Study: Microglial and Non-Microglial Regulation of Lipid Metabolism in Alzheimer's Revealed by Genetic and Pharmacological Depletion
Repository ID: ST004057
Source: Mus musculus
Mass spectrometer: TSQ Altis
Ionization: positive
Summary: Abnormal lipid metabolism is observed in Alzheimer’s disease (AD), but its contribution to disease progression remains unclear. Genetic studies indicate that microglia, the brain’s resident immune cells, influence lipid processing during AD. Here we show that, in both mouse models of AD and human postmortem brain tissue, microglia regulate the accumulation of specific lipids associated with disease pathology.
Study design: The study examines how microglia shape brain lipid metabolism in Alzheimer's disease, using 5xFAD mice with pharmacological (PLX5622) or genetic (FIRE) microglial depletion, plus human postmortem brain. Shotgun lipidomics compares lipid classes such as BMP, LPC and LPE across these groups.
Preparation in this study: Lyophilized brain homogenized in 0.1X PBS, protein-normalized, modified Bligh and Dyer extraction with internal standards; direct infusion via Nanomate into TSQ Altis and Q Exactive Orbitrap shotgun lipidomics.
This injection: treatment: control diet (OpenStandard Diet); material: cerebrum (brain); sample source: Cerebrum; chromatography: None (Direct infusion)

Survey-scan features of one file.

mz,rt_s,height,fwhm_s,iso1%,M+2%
332.2,16,1.4e5,4,-,-
420.3,16,1.1e5,4,-,-
536.4,16,8.1e4,5,-,-
240.1,16,5.7e4,4,-,-
560.3,16,4.9e4,4,-,-
585.1,16,2.8e4,16,-,-
511.3,17,1.6e5,4,39,22
423.1,17,1.3e5,5,-,-
444.4,17,3.8e4,4,-,-
358.1,17,3.2e4,5,-,-
565.1,17,3.1e4,5,-,-
561.0,17,2.7e4,8,-,-
401.6,17,2.5e4,5,-,-
588.6,17,2.3e4,5,-,-
459.0,17,2.1e4,4,-,-
154.1,17,1.1e4,8,-,-
521.3,18,7.4e5,5,-,-
522.3,18,6.4e5,4,46,-
520.3,18,5.6e5,4,-,-
524.3,18,3.3e5,4,-,-
525.2,18,2.0e5,4,-,-
519.3,18,1.6e5,3,-,-
526.2,18,1.2e5,5,-,-
563.3,18,9.9e4,4,-,-
346.1,18,5.2e4,5,-,-
598.4,18,4.8e4,5,-,-
389.0,18,4.6e4,5,-,-
599.0,18,3.0e4,5,-,-
535.2,18,2.3e4,8,-,-
490.2,18,1.8e4,5,-,-
527.5,18,1.5e4,10,-,-
373.7,18,1.1e4,8,-,-
487.8,18,8.4e3,5,-,-
244.1,19,1.7e5,4,-,-
284.2,19,1.2e5,4,-,-
395.2,19,9.3e4,7,-,-
432.2,19,8.0e4,5,-,-
396.2,19,4.6e4,4,-,-
336.1,19,4.5e4,4,-,-
515.2,19,2.2e4,7,-,-
293.1,20,5.8e5,4,12,-
295.1,20,4.1e5,4,11,-
575.3,20,8.9e4,5,58,-
582.3,20,6.7e4,5,-,-
575.9,20,6.3e4,12,-,-
423.3,20,6.2e4,9,-,-
428.1,20,4.2e4,7,-,-
204.0,20,4.1e4,4,-,-
578.4,20,3.2e4,14,-,-
579.7,20,2.5e4,6,-,-
362.4,20,1.0e4,10,-,-
339.1,21,5.3e5,4,-,-
185.0,21,3.6e5,4,-,-
184.0,21,2.9e5,4,-,-
307.1,21,2.0e5,4,-,-
367.1,21,1.8e5,4,-,-
207.0,21,1.6e5,4,-,-
345.1,21,1.2e5,4,-,-
344.1,21,1.2e5,5,-,-
189.0,21,1.2e5,4,-,-
415.1,21,1.0e5,4,-,-
206.0,21,9.2e4,4,-,-
306.1,21,9.1e4,4,-,-
596.3,21,5.2e4,5,-,-
466.2,21,4.6e4,7,-,-
464.3,21,3.1e4,8,-,-
440.1,21,3.1e4,5,-,-
442.0,21,3.0e4,5,-,-
190.0,21,3.0e4,6,-,-
557.0,21,2.9e4,4,-,-
274.2,22,3.1e5,4,-,-
370.3,22,2.5e5,4,-,-
371.2,22,1.7e5,4,-,-
455.1,22,1.6e5,4,-,-
320.1,22,6.2e4,4,-,-
516.3,22,5.2e4,3,-,-
268.1,22,5.1e4,4,-,-
451.2,22,4.1e4,5,-,-
518.6,22,2.6e4,7,-,-
513.8,22,2.2e4,5,-,-
555.4,22,2.2e4,5,-,-
514.5,22,2.1e4,6,-,-
484.2,22,1.8e4,3,-,-
418.6,22,1.7e4,8,-,-
464.9,22,1.0e4,8,-,-
404.2,23,4.4e5,3,-,-
331.1,23,2.2e5,4,-,-
405.2,23,2.2e5,4,-,-
332.2,23,1.4e5,5,-,-
392.3,23,1.3e5,5,-,-
384.1,23,8.7e4,5,-,-
589.6,23,7.3e4,5,-,-
562.4,23,7.0e4,7,-,-
291.1,23,6.1e4,4,28,-
394.2,23,4.1e4,5,-,-
490.2,23,4.0e4,7,-,-
494.2,23,4.0e4,4,-,-
492.4,23,3.7e4,9,-,-
336.2,23,3.7e4,4,-,-
410.7,23,3.1e4,6,-,-
232.1,23,3.1e4,5,-,-
585.7,23,2.4e4,5,-,-
593.6,23,1.8e4,7,-,-
480.0,23,1.4e4,12,-,-
529.8,23,1.4e4,7,-,-
547.5,23,5.0e5,4,43,-
343.1,23,4.5e5,4,-,-
283.1,23,3.8e5,4,-,-
253.0,23,2.2e5,4,-,-
403.4,23,1.8e5,5,-,-
471.2,23,9.2e4,4,37,-
563.3,23,8.5e4,4,26,-
457.3,23,7.0e4,5,-,-
473.3,23,4.1e4,4,-,-
556.2,23,3.9e4,10,-,-
429.9,23,2.3e4,11,-,-
540.4,23,1.2e4,7,-,-
295.1,24,6.3e5,4,11,-
409.2,24,3.6e5,4,18,-
294.1,24,2.6e5,4,-,-
538.2,24,1.1e5,7,-,-
541.2,24,8.9e4,4,51,25
374.0,24,8.4e4,4,-,-
561.4,24,7.9e4,5,-,-
454.3,24,6.3e4,8,-,-
417.2,24,4.8e4,5,-,-
156.0,24,3.8e4,7,-,-
412.2,24,3.5e4,4,-,-
438.9,24,2.3e4,5,-,-
588.9,24,1.6e4,8,-,-
379.2,25,1.7e6,4,35,-
381.2,25,1.3e6,4,17,13
595.4,25,6.8e5,4,61,-
594.3,25,3.5e5,5,-,-
599.4,25,2.0e5,4,-,-
376.3,25,2.0e5,5,-,-
598.3,25,1.7e5,3,-,-
565.4,25,6.9e4,6,-,-
532.4,25,6.7e4,5,-,-
378.5,25,5.4e4,10,-,-
566.3,25,4.1e4,5,-,-
570.3,25,4.1e4,8,-,-
526.4,25,2.7e4,8,-,-
151.0,26,3.1e5,4,13,-
153.0,26,2.1e5,4,-,-
436.3,26,1.8e5,4,-,-
150.1,26,1.7e5,3,-,-
437.2,26,1.6e5,4,-,-
414.8,26,1.1e5,4,-,-
477.1,26,9.1e4,9,-,-
478.2,26,6.8e4,5,-,-
572.3,26,5.1e4,5,-,-
591.0,26,3.3e4,3,-,-
597.8,26,1.7e4,5,-,-
488.3,27,1.5e5,5,-,-
389.1,27,1.5e5,4,-,-
487.5,27,1.2e5,4,-,-
482.2,27,6.9e4,5,37,-
468.2,27,5.8e4,5,-,-
580.4,27,4.3e4,4,-,-
484.7,27,1.4e4,6,-,-
167.0,28,8.3e5,4,6,-
165.0,28,8.2e5,4,17,-
169.0,28,7.2e5,4,-,-
161.0,28,6.8e5,4,-,-
162.0,28,3.9e5,5,-,-
164.0,28,3.4e5,4,-,-
171.0,28,3.3e5,4,-,-
160.0,28,1.3e5,4,-,-
324.1,28,7.4e4,3,-,-
554.9,28,5.4e4,6,-,-
427.2,28,4.5e4,11,-,-
398.2,28,3.1e4,4,-,-
183.0,29,1.3e6,3,-,-
184.0,29,8.2e5,3,-,-
323.2,29,1.5e5,4,-,-
539.3,29,1.0e5,4,-,-
453.2,29,7.0e4,4,-,-
540.2,29,6.3e4,5,-,-
535.3,29,5.3e4,4,-,-
454.3,29,4.1e4,5,-,-
442.2,29,4.1e4,4,-,-
537.2,29,3.3e4,11,-,-
